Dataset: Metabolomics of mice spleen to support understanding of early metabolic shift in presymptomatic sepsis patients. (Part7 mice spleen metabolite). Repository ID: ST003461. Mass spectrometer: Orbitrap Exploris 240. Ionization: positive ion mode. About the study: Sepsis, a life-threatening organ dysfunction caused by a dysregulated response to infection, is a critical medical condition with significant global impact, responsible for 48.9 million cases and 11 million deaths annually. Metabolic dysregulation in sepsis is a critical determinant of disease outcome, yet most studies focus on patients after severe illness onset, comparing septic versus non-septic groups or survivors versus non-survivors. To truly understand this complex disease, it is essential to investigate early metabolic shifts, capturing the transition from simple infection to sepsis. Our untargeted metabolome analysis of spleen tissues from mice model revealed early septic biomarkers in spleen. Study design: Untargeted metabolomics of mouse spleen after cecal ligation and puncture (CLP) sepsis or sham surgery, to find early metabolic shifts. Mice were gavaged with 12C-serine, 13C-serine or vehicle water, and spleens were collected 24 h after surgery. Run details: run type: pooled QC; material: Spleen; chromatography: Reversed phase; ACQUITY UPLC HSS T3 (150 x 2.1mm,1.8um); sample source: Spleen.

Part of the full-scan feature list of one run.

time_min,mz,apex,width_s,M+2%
5.09,603.967,3.0e5,4,-
5.09,603.766,2.9e5,4,-
5.10,314.091,1.7e6,3,-
5.10,402.271,1.6e6,3,-
5.10,630.998,1.4e6,3,-
5.10,627.175,6.3e5,3,-
5.10,333.156,5.5e5,3,-
5.11,269.113,1.2e6,3,-
5.11,359.265,1.1e6,3,-
5.11,303.166,8.0e5,3,-
5.11,446.236,4.6e5,3,-
5.11,529.273,4.5e5,3,-
5.11,374.240,3.6e5,3,-
5.11,454.242,3.5e5,3,-
5.12,306.081,1.8e6,3,-
5.12,488.235,1.2e6,3,-
5.12,326.182,1.1e6,3,-
5.12,331.234,1.1e6,3,-
5.12,596.268,7.2e5,3,-
5.12,418.230,5.3e5,3,-
5.12,276.137,4.4e5,3,-
5.12,331.198,4.1e5,3,-
5.12,435.740,3.7e5,3,-
5.12,322.055,3.6e5,3,-
5.12,494.632,2.8e5,3,-
5.13,332.182,1.9e6,3,-
5.13,361.245,1.6e6,3,-
5.13,225.121,1.2e6,3,-
5.13,207.080,7.6e5,3,-
5.13,726.927,7.4e5,3,-
5.13,546.806,7.2e5,3,-
5.13,772.466,6.5e5,3,-
5.13,271.075,5.3e5,4,-
5.13,556.236,5.3e5,3,-
5.13,401.215,4.5e5,3,-
5.13,442.277,3.3e5,3,-
5.15,484.954,2.0e6,3,-
5.15,488.972,1.5e6,3,-
5.15,507.979,7.5e5,3,-
5.15,772.215,7.1e5,3,-
5.15,732.954,6.8e5,3,-
5.15,617.974,6.7e5,3,-
5.15,618.174,6.1e5,4,-
5.15,342.166,6.1e5,3,-
5.15,617.773,4.3e5,3,-
5.15,340.719,4.2e5,3,-
5.15,528.800,3.8e5,3,-
5.15,618.375,3.6e5,3,-
5.15,286.176,3.4e5,4,-
5.15,364.873,3.4e5,4,-
5.15,430.228,3.3e5,4,-
5.15,771.965,2.9e5,4,-
5.16,387.271,2.7e6,3,-
5.16,151.096,2.6e6,3,-
5.16,241.118,1.5e6,3,-
5.16,444.779,1.2e6,3,-
5.16,258.145,1.2e6,3,-
5.16,296.124,1.1e6,3,-
5.16,268.127,1.1e6,3,-
5.16,240.134,1.0e6,3,-
5.16,89.060,8.4e5,4,-
5.16,239.103,7.7e5,3,-
5.16,147.076,6.6e5,5,-
5.16,229.118,5.6e5,3,-
5.16,302.111,4.6e5,3,-
5.16,261.144,4.5e5,3,-
5.16,258.174,4.4e5,3,-
5.16,388.256,2.9e5,3,-
5.17,245.113,4.7e5,3,-
5.17,368.229,4.0e5,3,-
5.17,451.925,2.9e5,3,-
5.18,666.386,1.2e6,3,-
5.18,259.129,1.2e6,3,-
5.18,444.593,5.2e5,3,-
5.18,498.231,5.0e5,2,-
5.18,381.213,4.2e5,4,-
5.18,455.225,3.3e5,3,-
5.18,357.250,3.1e5,3,-
5.18,403.230,3.0e5,5,-
5.19,187.108,2.0e6,3,-
5.19,467.225,1.9e6,4,-
5.19,551.304,1.7e6,3,-
5.19,90.055,1.4e6,3,-
5.19,544.255,1.1e6,3,-
5.19,543.135,7.5e5,2,-
5.19,114.055,7.2e5,3,-
5.19,314.111,6.8e5,3,-
5.19,177.087,6.1e5,5,-
5.19,138.043,6.0e5,3,-
5.19,567.101,5.6e5,3,-
5.19,203.103,5.1e5,3,-
5.19,345.213,3.7e5,3,-
5.19,619.354,3.4e5,3,-
5.19,725.394,3.1e5,2,-
5.19,495.290,3.0e5,5,-
5.20,253.118,1.7e6,3,-
5.20,573.648,1.4e6,3,-
5.20,291.049,1.1e6,4,-
5.20,359.204,4.9e5,3,-
5.20,604.349,4.7e5,3,-
